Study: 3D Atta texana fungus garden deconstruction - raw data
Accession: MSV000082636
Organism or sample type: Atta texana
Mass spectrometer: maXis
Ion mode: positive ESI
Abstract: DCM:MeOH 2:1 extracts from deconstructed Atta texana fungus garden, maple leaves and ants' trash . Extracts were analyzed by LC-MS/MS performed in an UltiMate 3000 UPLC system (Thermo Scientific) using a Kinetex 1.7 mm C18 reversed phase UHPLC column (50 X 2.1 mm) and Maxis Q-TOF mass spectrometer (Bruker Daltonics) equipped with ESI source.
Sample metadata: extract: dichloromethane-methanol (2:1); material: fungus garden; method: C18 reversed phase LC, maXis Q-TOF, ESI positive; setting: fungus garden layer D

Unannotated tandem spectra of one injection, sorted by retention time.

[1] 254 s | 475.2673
MZ = [107.083, 121.099, 123.079, 133.096, 135.112, 137.130, 145.098, 147.114, 149.094, 149.129, 151.111, 157.100, 159.114, 165.088, 173.131, 177.124, 185.130, 189.087, 189.126, 197.132, 201.126, 203.142, 213.124, 217.120, 227.139, 251.141, 457.257, 475.261]
relInt = [56, 31, 26, 37, 30, 28, 35, 38, 29, 27, 28, 28, 29, 31, 60, 33, 39, 28, 41, 25, 27, 27, 25, 25, 31, 28, 29, 100]

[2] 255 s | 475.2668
MZ = [107.080, 133.100, 135.076, 145.098, 147.110, 149.094, 149.130, 157.099, 159.115, 161.092, 161.131, 171.116, 173.130, 175.108, 185.129, 187.110, 187.144, 191.105, 203.141, 209.129, 213.124, 217.125, 269.186, 283.165, 411.251, 457.249, 473.325, 475.264]
relInt = [43, 42, 32, 54, 34, 40, 27, 28, 51, 29, 43, 39, 49, 41, 36, 35, 32, 38, 34, 30, 28, 27, 36, 27, 28, 29, 51, 100]

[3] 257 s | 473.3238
MZ = [107.082, 119.084, 121.097, 135.077, 135.113, 145.099, 147.114, 149.093, 157.096, 159.114, 161.130, 171.116, 173.128, 175.144, 185.130, 187.146, 189.086, 189.123, 189.162, 191.104, 197.130, 205.122, 207.098, 209.131, 215.142, 231.134, 455.312, 473.322]
relInt = [30, 39, 28, 31, 27, 38, 37, 29, 35, 28, 34, 30, 30, 28, 49, 32, 27, 40, 31, 29, 28, 26, 34, 28, 39, 32, 37, 100]

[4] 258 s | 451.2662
MZ = [95.047, 107.083, 109.063, 133.097, 135.115, 137.093, 145.100, 147.112, 149.093, 151.072, 157.098, 165.087, 171.112, 173.093, 173.129, 175.111, 175.146, 187.111, 189.127, 191.102, 197.129, 205.122, 215.138, 223.144, 225.126, 449.213, 449.241, 451.265]
relInt = [26, 23, 30, 36, 28, 31, 36, 23, 33, 22, 24, 20, 27, 27, 45, 29, 27, 27, 24, 24, 20, 30, 29, 31, 22, 100, 78, 97]

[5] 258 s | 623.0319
MZ = [287.946, 289.942, 290.925, 291.938, 329.957, 331.952, 333.949, 351.959, 353.955, 373.961, 393.969, 395.967, 413.975, 415.972, 455.986, 457.984, 475.994, 477.988, 478.987, 540.005, 541.010, 558.016, 559.018, 621.332, 623.031]
relInt = [5, 7, 4, 3, 4, 11, 4, 9, 5, 4, 21, 4, 12, 14, 20, 7, 18, 39, 4, 100, 11, 34, 4, 4, 96]

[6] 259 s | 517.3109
MZ = [95.084, 123.077, 135.076, 145.098, 147.114, 149.091, 157.098, 159.113, 173.094, 173.133, 175.110, 177.086, 185.095, 185.130, 187.144, 189.088, 189.126, 193.122, 203.104, 213.126, 219.096, 225.125, 295.163, 499.272, 501.281, 501.315, 515.260, 517.310]
relInt = [27, 25, 39, 60, 26, 28, 25, 49, 37, 38, 25, 26, 38, 38, 41, 33, 36, 31, 25, 28, 26, 26, 27, 33, 30, 27, 42, 100]

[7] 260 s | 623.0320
MZ = [269.934, 287.945, 289.942, 290.926, 291.937, 311.945, 329.957, 331.952, 351.958, 353.953, 373.962, 393.968, 395.964, 413.975, 415.971, 455.985, 457.983, 475.991, 477.989, 478.982, 540.005, 541.008, 558.016, 559.018, 621.317, 623.031]
relInt = [5, 4, 6, 4, 4, 4, 4, 12, 9, 6, 5, 22, 4, 15, 13, 20, 7, 23, 41, 5, 100, 12, 33, 6, 4, 89]

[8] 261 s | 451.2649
MZ = [133.099, 135.111, 149.092, 157.100, 159.115, 161.089, 161.131, 165.086, 175.108, 181.119, 183.114, 185.094, 185.131, 187.146, 191.103, 197.132, 201.123, 203.101, 207.136, 231.137, 245.114, 245.152, 259.167, 285.184, 387.221, 449.212, 449.249, 451.265]
relInt = [36, 20, 25, 26, 46, 21, 22, 21, 28, 22, 24, 25, 21, 26, 36, 20, 34, 19, 20, 34, 20, 23, 23, 20, 20, 66, 100, 67]

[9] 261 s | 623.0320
MZ = [125.989, 269.935, 274.929, 287.945, 289.940, 290.928, 291.937, 309.949, 329.955, 331.951, 333.948, 351.957, 352.945, 353.954, 373.962, 393.968, 413.975, 415.971, 455.986, 457.983, 475.992, 477.987, 478.982, 540.005, 541.008, 558.015, 559.022, 623.031]
relInt = [4, 4, 3, 5, 8, 3, 5, 4, 5, 14, 5, 11, 4, 6, 5, 21, 14, 13, 20, 7, 23, 40, 5, 100, 12, 32, 6, 90]

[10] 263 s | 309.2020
MZ = [107.081, 109.063, 109.099, 119.086, 121.098, 131.081, 133.098, 135.041, 145.097, 147.116, 149.132, 151.109, 161.133, 171.113, 173.135, 177.087, 179.049, 179.099, 181.121, 187.145, 193.123, 199.060, 199.109, 203.080, 213.040, 273.178, 307.192, 309.202]
relInt = [8, 5, 5, 4, 7, 5, 12, 4, 5, 8, 5, 4, 7, 8, 4, 5, 4, 6, 4, 6, 4, 4, 6, 4, 5, 5, 5, 100]

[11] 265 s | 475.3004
MZ = [95.085, 107.081, 109.097, 121.098, 133.099, 137.130, 147.115, 159.115, 161.129, 175.106, 175.145, 187.112, 187.146, 189.087, 189.160, 191.105, 197.129, 199.144, 201.127, 203.102, 215.140, 243.137, 265.154, 281.153, 283.169, 285.183, 301.177, 473.249]
relInt = [44, 39, 50, 50, 66, 100, 54, 46, 56, 50, 41, 53, 54, 49, 42, 39, 43, 40, 41, 38, 42, 46, 38, 41, 76, 47, 39, 50]

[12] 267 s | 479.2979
MZ = [95.083, 107.080, 109.097, 119.082, 133.102, 135.115, 143.081, 145.099, 149.093, 157.097, 159.114, 161.131, 171.113, 173.093, 173.131, 175.108, 175.149, 177.123, 187.146, 189.089, 199.144, 209.130, 213.131, 213.161, 247.164, 397.272, 477.276, 479.292]
relInt = [59, 33, 47, 40, 40, 41, 34, 73, 36, 38, 52, 53, 47, 45, 43, 39, 33, 50, 35, 33, 40, 46, 34, 35, 33, 33, 83, 100]

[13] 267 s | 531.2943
MZ = [107.082, 119.083, 121.101, 133.098, 161.129, 165.125, 171.115, 173.095, 173.126, 179.104, 185.096, 187.109, 189.125, 191.106, 205.117, 211.145, 213.124, 229.119, 243.134, 261.111, 295.149, 307.147, 473.247, 513.276, 529.239, 529.274, 529.311, 529.346]
relInt = [50, 85, 49, 54, 73, 54, 67, 96, 57, 65, 51, 70, 50, 81, 54, 63, 60, 62, 50, 48, 52, 57, 59, 88, 90, 100, 71, 80]

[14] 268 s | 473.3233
MZ = [107.084, 109.099, 121.099, 133.098, 137.130, 145.096, 147.114, 149.093, 149.130, 159.115, 161.093, 161.129, 171.115, 173.093, 173.130, 175.109, 175.144, 185.130, 189.087, 197.128, 199.145, 201.123, 215.139, 267.171, 285.183, 427.283, 437.303, 473.322]
relInt = [72, 71, 75, 90, 53, 100, 73, 61, 52, 99, 54, 70, 66, 52, 69, 60, 57, 66, 55, 59, 90, 65, 54, 56, 60, 75, 68, 83]

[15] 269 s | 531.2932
MZ = [107.081, 109.061, 109.097, 133.097, 135.077, 137.095, 145.097, 147.111, 149.057, 149.096, 149.131, 153.086, 161.132, 165.086, 171.114, 175.108, 179.101, 185.092, 187.108, 191.103, 193.119, 199.111, 199.141, 201.124, 217.121, 231.133, 529.248, 529.281]
relInt = [76, 47, 100, 59, 57, 55, 70, 52, 49, 72, 46, 51, 55, 53, 73, 71, 67, 47, 51, 49, 65, 58, 46, 77, 47, 66, 53, 56]

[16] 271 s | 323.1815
MZ = [105.068, 107.082, 119.087, 120.023, 123.115, 131.081, 133.098, 145.105, 149.093, 163.034, 167.103, 171.114, 185.128, 191.076, 199.143, 201.126, 215.101, 216.060, 235.131, 249.124, 265.216, 275.233, 281.060, 282.280, 283.281, 303.119, 321.205, 323.182]
relInt = [13, 16, 9, 7, 11, 9, 10, 8, 7, 6, 7, 9, 10, 6, 8, 8, 8, 8, 6, 6, 10, 8, 11, 10, 7, 7, 6, 100]

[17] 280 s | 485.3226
MZ = [109.098, 119.083, 133.098, 145.098, 147.113, 149.092, 149.131, 157.100, 159.116, 161.129, 171.114, 173.127, 175.147, 177.123, 183.113, 185.129, 187.147, 199.144, 201.121, 203.139, 205.152, 217.120, 217.157, 233.152, 257.153, 467.315, 469.331, 483.305]
relInt = [70, 60, 76, 58, 75, 51, 76, 61, 57, 78, 55, 69, 50, 59, 48, 75, 75, 100, 53, 48, 50, 55, 54, 68, 51, 49, 74, 70]

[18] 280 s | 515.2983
MZ = [109.099, 121.098, 131.083, 133.098, 135.078, 147.112, 149.093, 159.114, 165.090, 173.093, 175.112, 175.143, 177.129, 185.130, 189.125, 191.103, 191.141, 201.126, 203.140, 205.119, 215.101, 229.155, 267.130, 323.202, 471.306, 513.279, 513.323, 515.301]
relInt = [61, 60, 46, 69, 53, 58, 100, 64, 54, 47, 50, 53, 54, 53, 80, 52, 56, 51, 61, 62, 57, 46, 61, 56, 84, 74, 95, 96]

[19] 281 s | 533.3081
MZ = [119.081, 121.100, 133.099, 139.070, 147.114, 149.131, 151.072, 157.099, 171.112, 175.110, 175.147, 179.102, 183.107, 187.106, 191.105, 193.119, 205.116, 207.101, 215.103, 233.152, 245.157, 285.184, 315.196, 499.266, 517.313, 531.256, 531.286, 533.300]
relInt = [24, 18, 17, 20, 30, 23, 19, 19, 16, 22, 22, 18, 17, 23, 22, 17, 22, 18, 18, 17, 19, 16, 16, 18, 19, 47, 47, 100]

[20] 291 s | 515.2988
MZ = [119.082, 121.100, 131.083, 133.097, 135.078, 135.114, 149.133, 159.078, 159.115, 169.097, 171.115, 173.130, 175.105, 177.088, 189.084, 191.104, 199.113, 203.142, 215.140, 217.121, 229.120, 229.154, 231.137, 271.169, 497.283, 513.281, 513.314, 515.295]
relInt = [50, 36, 49, 57, 80, 60, 31, 38, 46, 30, 44, 37, 33, 52, 37, 35, 45, 36, 47, 44, 32, 52, 32, 30, 30, 51, 77, 100]

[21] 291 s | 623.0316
MZ = [125.989, 269.935, 287.945, 289.942, 291.937, 331.951, 333.945, 351.957, 352.945, 353.954, 373.962, 391.977, 393.968, 395.963, 413.975, 415.971, 455.985, 457.984, 475.991, 477.988, 478.986, 494.005, 540.004, 541.004, 558.015, 559.016, 623.032]
relInt = [4, 5, 5, 9, 5, 11, 5, 10, 4, 6, 4, 4, 25, 5, 15, 15, 21, 6, 24, 41, 4, 3, 100, 12, 33, 5, 91]

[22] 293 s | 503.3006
MZ = [107.082, 121.097, 135.114, 145.098, 149.094, 159.114, 161.094, 161.129, 171.117, 173.129, 175.107, 187.145, 189.090, 189.126, 189.161, 199.145, 203.103, 205.154, 213.160, 215.139, 227.141, 229.117, 231.135, 235.166, 439.278, 485.325, 501.320, 503.296]
relInt = [39, 47, 48, 56, 33, 45, 46, 40, 39, 35, 40, 53, 49, 46, 78, 33, 73, 38, 48, 33, 40, 32, 45, 40, 43, 38, 100, 52]

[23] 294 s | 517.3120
MZ = [107.085, 109.098, 111.079, 121.099, 135.114, 145.098, 147.112, 159.114, 161.093, 161.128, 173.092, 173.127, 175.145, 177.124, 183.111, 197.130, 201.124, 203.142, 205.117, 211.146, 215.139, 249.153, 473.289, 481.291, 499.305, 500.303, 515.301, 517.317]
relInt = [35, 35, 31, 38, 46, 33, 58, 39, 42, 34, 38, 41, 35, 29, 30, 38, 43, 40, 45, 43, 30, 30, 32, 53, 61, 38, 74, 100]

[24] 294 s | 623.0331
MZ = [125.988, 269.934, 274.931, 289.941, 329.957, 331.952, 333.949, 351.959, 353.954, 373.963, 393.968, 395.964, 411.979, 413.975, 415.969, 455.985, 457.983, 475.993, 477.989, 478.986, 540.005, 541.006, 558.016, 559.016, 623.031]
relInt = [4, 4, 3, 6, 4, 11, 5, 9, 4, 5, 23, 4, 4, 13, 12, 16, 5, 22, 37, 4, 100, 12, 32, 4, 97]

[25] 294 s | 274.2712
MZ = [102.089, 106.083, 121.097, 127.077, 131.078, 142.093, 143.083, 162.051, 167.097, 173.102, 173.130, 180.115, 184.127, 211.153, 212.238, 213.123, 214.163, 215.097, 215.120, 219.145, 229.229, 230.249, 231.248, 235.009, 244.149, 256.259, 257.266, 274.272]
relInt = [3, 8, 1, 1, 1, 1, 1, 1, 1, 1, 1, 1, 1, 1, 1, 1, 1, 1, 1, 1, 1, 2, 1, 1, 1, 17, 6, 100]

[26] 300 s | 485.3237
MZ = [95.083, 107.083, 121.099, 133.098, 135.113, 145.099, 147.078, 147.113, 149.094, 159.114, 173.128, 175.145, 187.109, 187.145, 189.123, 189.163, 191.175, 199.109, 201.125, 201.160, 203.176, 213.125, 217.120, 233.149, 241.157, 449.303, 469.327, 485.321]
relInt = [41, 48, 67, 40, 76, 44, 46, 50, 63, 51, 45, 40, 71, 87, 76, 47, 41, 76, 68, 39, 77, 53, 53, 46, 44, 86, 40, 100]

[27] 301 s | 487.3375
MZ = [107.085, 109.099, 119.082, 133.098, 135.114, 145.095, 147.114, 149.130, 159.117, 161.130, 171.114, 173.131, 175.108, 187.111, 187.145, 189.090, 189.161, 191.140, 199.146, 201.125, 203.107, 203.140, 205.157, 231.137, 233.152, 315.154, 468.320, 485.328]
relInt = [46, 39, 36, 51, 53, 37, 63, 40, 36, 62, 43, 56, 46, 45, 67, 52, 62, 41, 45, 40, 59, 39, 47, 45, 50, 39, 37, 100]

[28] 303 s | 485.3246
MZ = [109.098, 121.097, 133.098, 135.111, 147.118, 149.130, 159.114, 161.094, 161.130, 173.129, 175.143, 183.112, 185.131, 187.147, 189.089, 189.163, 191.141, 199.109, 203.104, 215.141, 217.118, 229.120, 241.155, 315.158, 370.253, 449.307, 467.315, 485.322]
relInt = [47, 45, 59, 52, 31, 29, 50, 32, 45, 36, 29, 31, 43, 49, 36, 30, 29, 38, 72, 48, 33, 37, 32, 77, 31, 38, 54, 100]

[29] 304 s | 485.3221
MZ = [107.083, 121.097, 133.099, 135.114, 145.097, 147.113, 157.096, 159.117, 161.130, 173.094, 173.130, 175.106, 175.146, 187.109, 187.143, 189.161, 205.158, 215.140, 217.155, 225.162, 233.149, 235.167, 423.327, 441.335, 451.320, 467.317, 469.332, 485.324]
relInt = [40, 48, 52, 60, 35, 45, 37, 42, 57, 35, 54, 34, 86, 36, 37, 75, 83, 55, 40, 38, 94, 35, 40, 98, 53, 45, 65, 100]

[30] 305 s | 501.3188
MZ = [133.098, 135.114, 171.112, 173.094, 173.130, 175.147, 177.124, 183.115, 185.134, 187.145, 189.161, 191.142, 193.121, 201.159, 203.137, 213.124, 215.144, 229.155, 233.150, 235.163, 245.154, 437.302, 465.296, 467.318, 483.308, 484.314, 485.285, 501.317]
relInt = [12, 16, 16, 13, 15, 17, 13, 11, 12, 12, 15, 11, 15, 11, 17, 12, 14, 14, 13, 12, 13, 11, 22, 12, 17, 15, 27, 100]

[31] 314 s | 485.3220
MZ = [95.083, 107.084, 109.098, 119.082, 121.097, 123.112, 133.098, 149.129, 159.114, 161.094, 161.129, 173.127, 175.144, 177.091, 185.129, 187.145, 189.161, 197.130, 199.113, 201.123, 215.140, 217.155, 233.149, 235.165, 451.317, 469.328, 483.305, 485.320]
relInt = [33, 43, 66, 56, 39, 39, 92, 44, 39, 36, 33, 30, 42, 33, 31, 86, 100, 43, 30, 32, 31, 55, 43, 34, 89, 60, 37, 79]

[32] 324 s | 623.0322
MZ = [269.936, 287.946, 289.941, 290.924, 291.935, 331.954, 333.948, 351.958, 352.945, 353.953, 373.961, 391.973, 393.969, 395.966, 413.975, 415.971, 455.986, 457.980, 475.992, 477.988, 478.986, 540.005, 541.005, 558.015, 559.018, 623.032]
relInt = [4, 5, 6, 4, 4, 13, 4, 10, 3, 5, 4, 4, 22, 4, 14, 19, 21, 8, 25, 45, 4, 100, 12, 34, 4, 96]

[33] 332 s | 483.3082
MZ = [107.084, 109.097, 133.099, 135.074, 145.097, 157.099, 161.095, 161.130, 175.147, 187.143, 189.157, 191.141, 197.128, 199.109, 203.108, 203.139, 215.138, 229.123, 231.134, 235.169, 269.188, 413.298, 421.316, 437.303, 449.302, 455.314, 467.313, 483.311]
relInt = [43, 36, 70, 43, 43, 40, 45, 81, 75, 45, 49, 32, 40, 43, 45, 62, 48, 40, 40, 34, 35, 69, 34, 82, 45, 87, 54, 100]

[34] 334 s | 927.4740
MZ = [107.086, 121.025, 153.085, 177.058, 203.030, 209.113, 243.168, 249.182, 253.085, 254.090, 267.191, 285.204, 295.061, 297.074, 298.080, 318.303, 323.053, 324.061, 341.065, 342.071, 359.075, 360.074, 373.169, 419.282, 465.291, 471.322, 925.527, 927.485]
relInt = [5, 25, 5, 4, 9, 5, 4, 33, 8, 5, 7, 10, 6, 100, 25, 7, 46, 11, 28, 6, 17, 6, 5, 5, 4, 4, 5, 4]

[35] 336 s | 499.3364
MZ = [107.082, 121.100, 133.101, 135.115, 145.097, 147.114, 149.093, 149.132, 151.109, 159.116, 173.090, 175.143, 185.132, 188.081, 205.118, 215.142, 231.136, 297.182, 313.215, 409.310, 455.319, 456.318, 465.289, 481.287, 483.303, 497.283, 497.320, 499.334]
relInt = [12, 10, 8, 10, 9, 16, 11, 14, 13, 13, 10, 19, 13, 9, 9, 13, 8, 9, 10, 8, 19, 11, 9, 9, 11, 10, 12, 100]

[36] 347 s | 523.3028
MZ = [95.083, 109.098, 125.055, 133.099, 137.130, 145.100, 149.092, 159.110, 163.106, 173.095, 175.078, 184.072, 191.105, 191.178, 211.098, 211.144, 215.145, 241.116, 243.135, 246.154, 248.169, 255.179, 257.113, 423.230, 469.327, 479.278, 521.289, 523.300]
relInt = [9, 5, 4, 5, 6, 5, 5, 8, 8, 4, 7, 7, 5, 6, 5, 5, 4, 5, 4, 4, 4, 5, 6, 4, 5, 5, 9, 100]

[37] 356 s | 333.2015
MZ = [101.016, 109.099, 125.066, 128.063, 135.078, 150.088, 161.094, 161.127, 163.141, 164.877, 165.002, 168.097, 176.155, 219.049, 221.097, 223.147, 241.197, 244.125, 251.134, 252.182, 253.125, 262.078, 284.143, 288.157, 292.239, 305.142, 331.225, 333.201]
relInt = [6, 11, 6, 6, 6, 6, 6, 7, 6, 6, 6, 6, 9, 7, 7, 6, 8, 6, 7, 7, 7, 7, 8, 8, 6, 7, 6, 100]

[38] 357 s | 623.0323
MZ = [125.989, 248.978, 269.934, 287.947, 289.940, 290.927, 291.936, 311.946, 329.956, 331.951, 333.946, 351.959, 352.943, 353.954, 373.963, 393.968, 395.965, 413.975, 415.972, 455.987, 457.982, 475.992, 477.988, 478.989, 540.005, 541.009, 558.016, 623.031]
relInt = [4, 4, 4, 4, 8, 4, 6, 4, 4, 15, 5, 10, 4, 6, 4, 27, 4, 15, 14, 21, 7, 24, 40, 5, 100, 11, 32, 91]

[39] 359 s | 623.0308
MZ = [125.990, 245.935, 269.934, 289.940, 311.948, 331.952, 333.947, 351.957, 353.956, 373.962, 393.970, 395.964, 413.975, 415.971, 455.987, 457.983, 475.992, 477.988, 478.986, 540.006, 541.008, 558.015, 559.019, 623.033]
relInt = [4, 3, 5, 8, 4, 11, 4, 7, 5, 5, 24, 5, 15, 14, 21, 8, 26, 38, 5, 100, 13, 32, 4, 84]

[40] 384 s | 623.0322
MZ = [269.933, 287.945, 289.940, 290.925, 329.953, 331.953, 333.949, 351.957, 353.956, 373.960, 393.970, 395.968, 413.976, 415.970, 455.985, 457.984, 475.994, 477.988, 478.984, 540.005, 541.008, 547.231, 548.238, 558.015, 575.231, 607.253, 608.255, 623.031]
relInt = [4, 4, 7, 5, 4, 12, 4, 10, 4, 4, 23, 5, 16, 15, 18, 7, 24, 36, 5, 100, 10, 8, 4, 33, 6, 15, 6, 100]

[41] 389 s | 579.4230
MZ = [95.086, 99.042, 109.098, 123.114, 133.100, 136.085, 145.095, 147.118, 149.100, 149.128, 161.096, 235.132, 243.135, 259.058, 263.119, 265.178, 297.180, 337.059, 432.283, 507.382, 519.234, 525.402, 540.351, 561.382, 577.328, 577.372, 577.419, 579.423]
relInt = [7, 6, 10, 10, 9, 7, 7, 6, 5, 6, 5, 6, 7, 7, 6, 5, 5, 5, 6, 7, 7, 5, 5, 7, 7, 5, 10, 100]

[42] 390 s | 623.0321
MZ = [245.935, 269.936, 287.946, 289.941, 290.926, 291.936, 309.951, 329.958, 331.952, 333.945, 349.961, 351.960, 353.955, 373.962, 393.969, 395.965, 413.976, 415.972, 455.986, 457.984, 475.991, 477.988, 478.985, 540.006, 541.011, 558.017, 559.020, 623.032]
relInt = [4, 5, 6, 10, 6, 4, 4, 4, 15, 4, 3, 11, 5, 6, 24, 5, 15, 18, 24, 6, 23, 43, 5, 100, 11, 37, 4, 86]

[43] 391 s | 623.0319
MZ = [269.934, 274.933, 287.947, 289.942, 290.925, 329.956, 331.952, 333.949, 351.959, 353.956, 373.968, 393.968, 395.965, 413.975, 414.967, 415.970, 455.988, 457.983, 475.992, 477.988, 478.987, 540.006, 541.008, 558.015, 559.017, 623.032]
relInt = [5, 5, 4, 7, 5, 4, 14, 5, 9, 4, 4, 23, 4, 18, 4, 12, 20, 6, 23, 40, 5, 100, 13, 34, 5, 91]

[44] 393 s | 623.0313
MZ = [269.935, 287.945, 289.942, 290.929, 291.938, 329.956, 331.952, 333.945, 351.958, 353.955, 373.961, 391.977, 393.969, 395.966, 413.975, 415.970, 455.986, 457.981, 475.991, 477.988, 478.988, 540.005, 541.007, 558.016, 623.031]
relInt = [5, 5, 7, 4, 6, 4, 8, 4, 10, 5, 5, 4, 23, 4, 17, 16, 20, 4, 23, 40, 5, 97, 13, 34, 100]

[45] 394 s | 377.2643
MZ = [105.068, 157.096, 158.102, 183.115, 193.105, 195.117, 196.120, 197.128, 207.117, 208.120, 209.133, 210.135, 211.148, 219.111, 221.130, 223.143, 224.147, 234.135, 235.146, 236.148, 237.156, 248.154, 249.162, 250.168, 251.179, 291.207, 375.303, 377.265]
relInt = [20, 20, 10, 24, 12, 27, 12, 16, 16, 23, 39, 19, 15, 15, 11, 19, 12, 15, 58, 36, 20, 14, 60, 63, 21, 13, 70, 100]

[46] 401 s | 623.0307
MZ = [269.935, 289.942, 291.936, 311.944, 329.958, 331.951, 351.957, 352.942, 353.953, 373.964, 393.970, 413.975, 415.973, 455.985, 457.980, 475.992, 477.988, 478.988, 540.005, 541.007, 545.218, 547.235, 548.241, 558.016, 575.224, 605.236, 607.254, 623.031]
relInt = [5, 6, 4, 5, 5, 11, 7, 4, 4, 4, 24, 15, 13, 19, 7, 23, 43, 5, 99, 12, 7, 4, 6, 37, 6, 7, 14, 100]

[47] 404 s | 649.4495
MZ = [97.065, 109.098, 111.113, 155.107, 161.128, 163.143, 167.105, 175.111, 175.151, 185.133, 187.144, 189.092, 189.157, 199.147, 206.127, 215.140, 221.114, 277.219, 299.163, 309.214, 351.227, 409.265, 425.303, 535.329, 591.246, 646.438, 647.428, 649.451]
relInt = [7, 16, 7, 9, 6, 7, 11, 6, 6, 7, 9, 8, 12, 8, 6, 7, 8, 6, 6, 6, 7, 7, 7, 8, 6, 7, 21, 100]

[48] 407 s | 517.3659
MZ = [109.061, 121.100, 127.105, 136.120, 145.095, 148.121, 157.103, 159.115, 173.129, 181.081, 183.113, 185.132, 186.140, 187.111, 187.142, 199.146, 201.163, 202.166, 203.135, 211.151, 215.176, 217.155, 219.171, 233.151, 419.329, 420.331, 515.335, 517.366]
relInt = [16, 12, 14, 17, 14, 15, 19, 34, 22, 13, 15, 25, 18, 15, 12, 37, 17, 17, 14, 19, 12, 18, 18, 12, 18, 15, 41, 100]

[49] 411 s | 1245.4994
MZ = [137.057, 149.092, 151.107, 153.087, 184.067, 189.115, 193.117, 243.148, 317.161, 322.246, 334.184, 345.318, 445.111, 526.245, 589.303, 605.244, 606.250, 609.277, 610.267, 623.246, 624.250, 646.389, 656.272, 695.410, 728.411, 1124.286, 1173.702, 1243.643]
relInt = [8, 12, 9, 9, 8, 8, 8, 7, 7, 8, 10, 7, 7, 8, 9, 18, 8, 7, 9, 100, 53, 7, 8, 10, 8, 8, 8, 7]

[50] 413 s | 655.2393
MZ = [151.105, 183.064, 219.138, 229.121, 254.204, 490.230, 507.233, 510.225, 522.221, 531.209, 533.219, 534.224, 550.219, 551.225, 559.197, 568.232, 575.226, 577.208, 578.212, 579.205, 593.234, 595.233, 596.229, 619.213, 637.235, 638.232, 653.428, 655.244]
relInt = [20, 16, 14, 14, 14, 16, 15, 14, 17, 14, 35, 18, 39, 30, 17, 31, 35, 100, 62, 18, 16, 14, 16, 28, 94, 29, 27, 67]

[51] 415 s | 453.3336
MZ = [107.083, 121.099, 133.096, 135.078, 135.112, 137.130, 147.115, 149.131, 151.107, 161.132, 163.146, 171.116, 175.114, 175.146, 177.125, 187.143, 189.119, 189.161, 199.146, 201.158, 203.174, 215.179, 217.156, 219.172, 243.210, 407.329, 435.329, 453.332]
relInt = [36, 33, 23, 17, 35, 19, 33, 17, 20, 33, 19, 22, 20, 49, 17, 23, 17, 47, 27, 18, 33, 18, 23, 24, 17, 18, 26, 100]
